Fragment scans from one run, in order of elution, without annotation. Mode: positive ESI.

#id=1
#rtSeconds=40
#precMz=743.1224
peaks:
624.0576: 3
623.0299: 16
622.0281: 100
607.4249: 3
540.0065: 9
455.9964: 3
439.1353: 4
352.0155: 3
122.0970: 7
105.0685: 17

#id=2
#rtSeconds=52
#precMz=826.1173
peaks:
690.1152: 4
644.0160: 4
624.0441: 5
623.0336: 14
622.0282: 100
540.0186: 9
211.0498: 3
205.0943: 10
189.0755: 4
188.0715: 29

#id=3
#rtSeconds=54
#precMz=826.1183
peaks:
805.9998: 5
701.0641: 5
629.2572: 5
623.0400: 9
622.0297: 100
219.0299: 5
205.0988: 15
201.0394: 5
189.0720: 5
188.0686: 41

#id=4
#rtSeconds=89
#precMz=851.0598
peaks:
832.0393: 5
644.0132: 17
536.9949: 5
437.9769: 5
437.3665: 6
375.9773: 5
324.0765: 5
231.0446: 10
230.0422: 100
132.9897: 5

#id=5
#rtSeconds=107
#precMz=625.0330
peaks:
623.0310: 34
622.0289: 100
558.0190: 5
541.0068: 4
540.0068: 13
477.9903: 6
475.9932: 3
455.9881: 3
393.9695: 3
331.9532: 3

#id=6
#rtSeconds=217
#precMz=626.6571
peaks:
625.0402: 9
624.0322: 100
623.0309: 53
622.0371: 10
560.0265: 15
542.0063: 8
541.0170: 10
187.0776: 9
141.0602: 9
136.0750: 12

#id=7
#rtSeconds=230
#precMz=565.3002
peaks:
565.2972: 33
560.5864: 6
468.2504: 12
441.2216: 20
440.2189: 12
345.1766: 29
344.1713: 100
343.1647: 65
180.1020: 9
121.1022: 7

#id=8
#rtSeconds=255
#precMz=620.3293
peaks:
558.0178: 32
541.0078: 9
540.0065: 100
477.9909: 39
475.9957: 19
455.9891: 19
415.9712: 14
413.9813: 11
393.9701: 20
351.9612: 9

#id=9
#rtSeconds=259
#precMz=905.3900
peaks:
905.3953: 100
903.3784: 10
878.5016: 7
855.7008: 6
628.7126: 5
460.1283: 6
425.0656: 7
296.1662: 5
187.1440: 6
183.1524: 6

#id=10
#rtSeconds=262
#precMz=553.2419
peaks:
553.2413: 100
511.2160: 6
459.1013: 8
451.2046: 8
362.1954: 6
357.9982: 7
203.1410: 10
185.1347: 6
167.0205: 10
140.0712: 8

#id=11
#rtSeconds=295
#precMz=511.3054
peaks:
511.3016: 100
509.2838: 14
460.3043: 3
348.1878: 3
339.1096: 2
271.0860: 3
259.1765: 3
189.1669: 3
173.1322: 3
137.0446: 3

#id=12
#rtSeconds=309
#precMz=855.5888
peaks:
855.5924: 100
611.4087: 37
498.3311: 27
480.3214: 27
397.2796: 37
284.1964: 84
245.1840: 27
215.1398: 34
185.1283: 56
157.1338: 22

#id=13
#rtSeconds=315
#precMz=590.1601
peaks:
590.1590: 100
588.1682: 5
533.1628: 2
532.1518: 15
531.1481: 50
529.1553: 2
472.1342: 3
468.2501: 1
303.1697: 3
180.1023: 8

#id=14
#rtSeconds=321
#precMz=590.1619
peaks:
590.1608: 100
533.1533: 10
532.1487: 26
531.1459: 66
468.2415: 9
344.1752: 8
343.1630: 18
303.1696: 49
180.1020: 95
124.0755: 15

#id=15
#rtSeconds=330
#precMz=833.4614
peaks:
833.4661: 100
698.3760: 5
687.5352: 6
656.6661: 5
447.3223: 5
201.1223: 6
187.1448: 5
136.0753: 8
129.1030: 8
110.0316: 8

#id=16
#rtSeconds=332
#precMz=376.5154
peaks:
334.3203: 11
333.3016: 10
332.3041: 43
306.2974: 9
305.2963: 100
186.1374: 9
147.1155: 18
135.0976: 10
133.1012: 12
110.0662: 10

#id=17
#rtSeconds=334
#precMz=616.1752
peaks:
616.1759: 100
614.1747: 4
559.1682: 2
558.1638: 15
557.1648: 32
555.1633: 2
544.1556: 1
529.5480: 1
498.1485: 1
355.2569: 1

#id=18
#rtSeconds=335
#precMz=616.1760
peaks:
616.1752: 100
614.1807: 6
559.1663: 3
558.1641: 14
557.1637: 43
556.1727: 1
555.1671: 3
544.1476: 1
543.1511: 1
498.1549: 3

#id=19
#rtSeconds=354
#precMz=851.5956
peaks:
851.5958: 100
667.4770: 27
554.3890: 23
494.3338: 15
441.3051: 15
411.2953: 21
310.2120: 27
298.2117: 79
227.1748: 17
185.1285: 45

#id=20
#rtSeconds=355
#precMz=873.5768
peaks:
873.5757: 100
666.9849: 4
510.2910: 5
389.2170: 5
283.1462: 4
214.1239: 6
130.0935: 4
129.1003: 7
120.0809: 8
110.0695: 5

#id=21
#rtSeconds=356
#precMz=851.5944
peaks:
851.5978: 100
667.4750: 28
554.3932: 18
494.3312: 20
441.3036: 17
411.2944: 25
381.2458: 18
310.2144: 24
298.2122: 92
185.1287: 50

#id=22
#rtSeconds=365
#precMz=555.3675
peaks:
555.3647: 100
483.7614: 4
479.7199: 4
352.9986: 5
319.1317: 4
243.0524: 4
242.0245: 4
233.1503: 5
169.0953: 5
107.1039: 4

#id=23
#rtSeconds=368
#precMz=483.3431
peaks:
483.3446: 100
481.3270: 4
339.2798: 2
312.2549: 3
300.2613: 7
299.2581: 29
184.0726: 13
173.0225: 3
125.0009: 2
98.9846: 3

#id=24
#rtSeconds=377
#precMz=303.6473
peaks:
234.9924: 18
216.9784: 39
209.0542: 15
190.9619: 23
184.0737: 100
181.0261: 15
180.9538: 21
172.9534: 16
162.9447: 28
124.9994: 53

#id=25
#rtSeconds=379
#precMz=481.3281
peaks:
481.3268: 100
479.3256: 7
479.1028: 8
408.1403: 8
299.2589: 7
240.1046: 7
198.9781: 8
140.0716: 9
128.1031: 9
86.0957: 8

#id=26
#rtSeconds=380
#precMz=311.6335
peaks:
274.0101: 20
256.0005: 37
214.9390: 35
196.9357: 21
184.0739: 100
153.9918: 23
142.9796: 20
124.9988: 45
104.1056: 23
91.0566: 23

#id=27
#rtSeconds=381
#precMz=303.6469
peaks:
228.9727: 14
216.9782: 48
190.9625: 41
184.0734: 100
172.9529: 15
162.9449: 20
149.0105: 13
136.9319: 19
124.9991: 20
104.1076: 19

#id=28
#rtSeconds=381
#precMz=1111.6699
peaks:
1111.6700: 12
590.3190: 11
569.3412: 30
568.3384: 100
566.3192: 19
545.3407: 24
544.3404: 82
507.2530: 15
184.0723: 64
104.1078: 36

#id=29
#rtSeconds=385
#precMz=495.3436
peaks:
495.3455: 26
479.3117: 7
425.9081: 4
352.6980: 4
326.2753: 8
313.2718: 13
299.2576: 7
185.0762: 6
184.0737: 100
173.0184: 4

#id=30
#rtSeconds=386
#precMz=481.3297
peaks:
481.3300: 100
479.3134: 6
441.1897: 3
311.2542: 4
242.1593: 3
221.0070: 3
205.1199: 4
173.1345: 3
154.9426: 3
95.0841: 3

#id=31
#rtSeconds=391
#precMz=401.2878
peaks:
401.2873: 100
362.0836: 2
353.9613: 3
298.2989: 3
297.2960: 13
296.2960: 31
269.9359: 2
190.9899: 3
167.0343: 2
141.1082: 2

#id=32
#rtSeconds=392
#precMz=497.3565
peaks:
497.3568: 20
478.3269: 4
313.2739: 8
185.0775: 6
184.0734: 100
124.9998: 7
104.1073: 13
86.0952: 2

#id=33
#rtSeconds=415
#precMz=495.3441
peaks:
495.3440: 100
261.1902: 5
251.1751: 4
219.1745: 5
215.1768: 4
203.1431: 5
184.0723: 4
155.0098: 6
119.0845: 5
107.0829: 3

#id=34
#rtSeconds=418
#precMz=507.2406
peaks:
507.2437: 17
469.2247: 37
452.2131: 17
451.2133: 100
433.2042: 34
415.1905: 15
339.2922: 36
228.9774: 15
210.9676: 15
190.9608: 33

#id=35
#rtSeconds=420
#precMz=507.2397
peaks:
507.2368: 17
469.2298: 21
452.2151: 16
451.2142: 100
433.1998: 32
415.1868: 14
246.9897: 15
228.9801: 20
190.9630: 43
154.9387: 23

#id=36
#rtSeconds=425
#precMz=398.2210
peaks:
355.1928: 100
339.2209: 41
337.1804: 38
335.1685: 46
215.0564: 56
203.0211: 72
189.0054: 59
185.0145: 59
174.9892: 36
170.9932: 57

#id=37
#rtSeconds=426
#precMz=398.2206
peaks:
357.2298: 40
355.1962: 80
339.2206: 56
335.1652: 36
203.0229: 72
199.0258: 51
189.0053: 100
185.0098: 38
174.9911: 37
149.0113: 34

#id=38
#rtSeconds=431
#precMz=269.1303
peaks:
239.1174: 37
218.1132: 32
216.1171: 21
210.1113: 23
209.1065: 100
208.0988: 23
202.0993: 60
201.0918: 42
195.0899: 18
194.0831: 32

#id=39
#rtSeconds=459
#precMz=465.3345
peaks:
465.3355: 100
337.2871: 4
302.0719: 5
300.0607: 5
299.0633: 14
281.0493: 7
225.0558: 6
207.0308: 8
151.0758: 9
84.9393: 5

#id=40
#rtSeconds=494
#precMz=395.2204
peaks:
203.0233: 43
191.0009: 36
189.0069: 62
185.0101: 29
177.0041: 32
176.9870: 33
174.9903: 100
173.0121: 27
170.9966: 47
158.9947: 38

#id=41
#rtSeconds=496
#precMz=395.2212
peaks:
203.0234: 31
191.0238: 33
191.0023: 24
189.0053: 100
177.0027: 23
174.9891: 67
161.0114: 32
158.9955: 29
157.0150: 22
148.9611: 25

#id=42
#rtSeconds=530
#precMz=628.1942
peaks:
359.0309: 27
356.0703: 24
355.0705: 100
341.0173: 25
303.0189: 18
300.0649: 20
299.0613: 68
285.0127: 41
225.0417: 41
223.0652: 38

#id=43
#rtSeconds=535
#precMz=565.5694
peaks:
565.5666: 12
328.3394: 9
311.3161: 15
310.3099: 100
309.3235: 17
300.3089: 13
299.3076: 23
283.2814: 12
282.2793: 93
281.2968: 11

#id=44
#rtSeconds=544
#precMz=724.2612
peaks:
701.2393: 2
687.2425: 3
686.2369: 12
685.2361: 42
684.2383: 32
683.3135: 5
683.2311: 100
668.2078: 3
667.1943: 5
627.1697: 3

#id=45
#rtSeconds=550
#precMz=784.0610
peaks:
621.4522: 37
621.4147: 40
563.3895: 60
506.3360: 37
505.3335: 100
447.2992: 64
389.2390: 45
313.1968: 54
291.2136: 35
175.1345: 40

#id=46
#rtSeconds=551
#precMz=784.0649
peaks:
737.5208: 54
621.4144: 74
563.3716: 76
505.3351: 82
447.2924: 100
445.2769: 40
390.2590: 62
233.1752: 47
184.0752: 73
175.1331: 65

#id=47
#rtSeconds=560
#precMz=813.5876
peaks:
737.5042: 89
680.4577: 66
679.4561: 78
622.4243: 48
621.4182: 80
563.3718: 79
505.3413: 61
447.2948: 100
389.2498: 93
184.0718: 100

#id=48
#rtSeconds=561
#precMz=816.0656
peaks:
816.0659: 100
795.5486: 9
737.4946: 10
680.4602: 9
679.4603: 8
621.4285: 10
563.3676: 12
447.2968: 16
389.2580: 12
184.0758: 14

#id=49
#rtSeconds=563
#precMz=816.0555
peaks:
816.0638: 100
796.5776: 21
737.5112: 15
679.4477: 19
505.3372: 26
487.3223: 19
390.2556: 15
389.2502: 37
184.0742: 47
175.1322: 28

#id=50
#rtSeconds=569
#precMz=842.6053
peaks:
738.5059: 57
737.5005: 72
679.4620: 85
621.4316: 45
563.3770: 85
505.3285: 89
447.2960: 54
389.2508: 100
175.1330: 55
117.0902: 42

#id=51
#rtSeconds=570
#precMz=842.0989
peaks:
737.5023: 30
679.4533: 28
621.4066: 28
563.3741: 59
505.3377: 55
447.2969: 100
389.2454: 26
233.1773: 23
175.1315: 33
115.0764: 35

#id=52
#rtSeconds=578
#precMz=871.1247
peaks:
795.5553: 48
737.5004: 84
679.4594: 58
621.4158: 74
563.3745: 56
505.3380: 44
447.2921: 86
389.2497: 66
175.1323: 100
117.0932: 56

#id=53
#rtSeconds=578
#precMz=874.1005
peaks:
874.1071: 100
795.5457: 9
737.4991: 7
679.4593: 19
563.3741: 10
505.3300: 12
448.2980: 8
447.2943: 16
389.2548: 13
175.1359: 9

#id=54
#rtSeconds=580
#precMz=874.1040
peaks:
874.1041: 100
795.5435: 11
737.4996: 9
679.4553: 9
621.4217: 9
563.3749: 8
505.3327: 10
447.2947: 23
389.2516: 10
233.1747: 8

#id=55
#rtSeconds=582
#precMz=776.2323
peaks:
371.1022: 54
360.0267: 25
359.0299: 56
356.0714: 31
355.0693: 100
300.0631: 31
299.0618: 86
285.0117: 30
223.0635: 49
167.0581: 27

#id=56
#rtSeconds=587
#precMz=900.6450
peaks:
853.5865: 88
795.5431: 41
680.4620: 34
679.4660: 93
622.4161: 48
621.4178: 90
563.3781: 95
447.2956: 100
390.2570: 38
371.2443: 33

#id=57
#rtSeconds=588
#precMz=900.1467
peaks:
853.5803: 44
795.5472: 45
737.5064: 78
679.4604: 74
621.4275: 57
563.3791: 88
505.3356: 100
447.2933: 83
389.2539: 43
371.2391: 38

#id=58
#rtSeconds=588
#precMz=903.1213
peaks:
903.1231: 100
853.5862: 8
680.4606: 9
621.4125: 10
564.3836: 6
563.3772: 8
505.3342: 9
447.2963: 7
389.2500: 11
215.1516: 8

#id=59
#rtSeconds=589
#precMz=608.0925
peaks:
563.3693: 79
506.3442: 41
505.3312: 68
496.3216: 35
448.2978: 33
447.2950: 100
389.2546: 96
380.2411: 39
331.2089: 33
157.1133: 36

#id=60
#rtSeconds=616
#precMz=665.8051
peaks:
621.4159: 100
563.3796: 41
525.3450: 39
505.3277: 43
467.3069: 60
447.2980: 79
438.7923: 48
438.2862: 42
389.2503: 60
117.0921: 52

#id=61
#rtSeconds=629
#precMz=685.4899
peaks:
680.4702: 49
679.4531: 95
621.4226: 62
563.3721: 63
525.3480: 52
505.3382: 55
447.2917: 68
438.2924: 67
409.2639: 64
389.2512: 100

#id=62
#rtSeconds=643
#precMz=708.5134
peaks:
706.8132: 54
706.4782: 36
706.1539: 53
664.4562: 30
663.4545: 55
608.3937: 32
607.3876: 71
552.3297: 26
551.3254: 100
495.2658: 90

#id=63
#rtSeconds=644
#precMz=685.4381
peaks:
685.4353: 100
664.4608: 1
552.3304: 2
503.1393: 1
415.0076: 1
359.9915: 1
325.0573: 1
216.9214: 1
208.9073: 2
192.0325: 1

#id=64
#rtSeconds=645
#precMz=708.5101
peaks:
706.8222: 10
664.4536: 28
663.4535: 62
608.3944: 43
607.3920: 100
552.3298: 36
551.3303: 98
496.2689: 28
495.2649: 93
439.2053: 25

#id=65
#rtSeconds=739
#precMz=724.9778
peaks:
713.9514: 7
711.9584: 13
703.9588: 46
702.9651: 17
701.9617: 100
685.9532: 8
683.9531: 27
681.9557: 17
602.0188: 7
582.0207: 13

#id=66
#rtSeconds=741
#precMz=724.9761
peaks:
713.9521: 8
711.9504: 11
703.9616: 34
702.9681: 9
701.9598: 100
685.9509: 8
683.9521: 20
681.9535: 9
602.0231: 13
582.0172: 13

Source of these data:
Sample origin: Mus musculus
MS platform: impact
Study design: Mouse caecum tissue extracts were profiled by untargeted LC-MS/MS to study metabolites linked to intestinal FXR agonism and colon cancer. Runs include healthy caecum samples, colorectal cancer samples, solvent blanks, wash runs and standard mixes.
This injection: method: C18 RP-UHPLC, Bruker Maxis Impact, positive ESI; health: healthy; extract: methanol-water (1:1); material: caecum tissue
Data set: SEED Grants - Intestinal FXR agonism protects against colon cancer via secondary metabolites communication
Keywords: SEED Grants, Mouse, GNPS, Metabolomics
Repository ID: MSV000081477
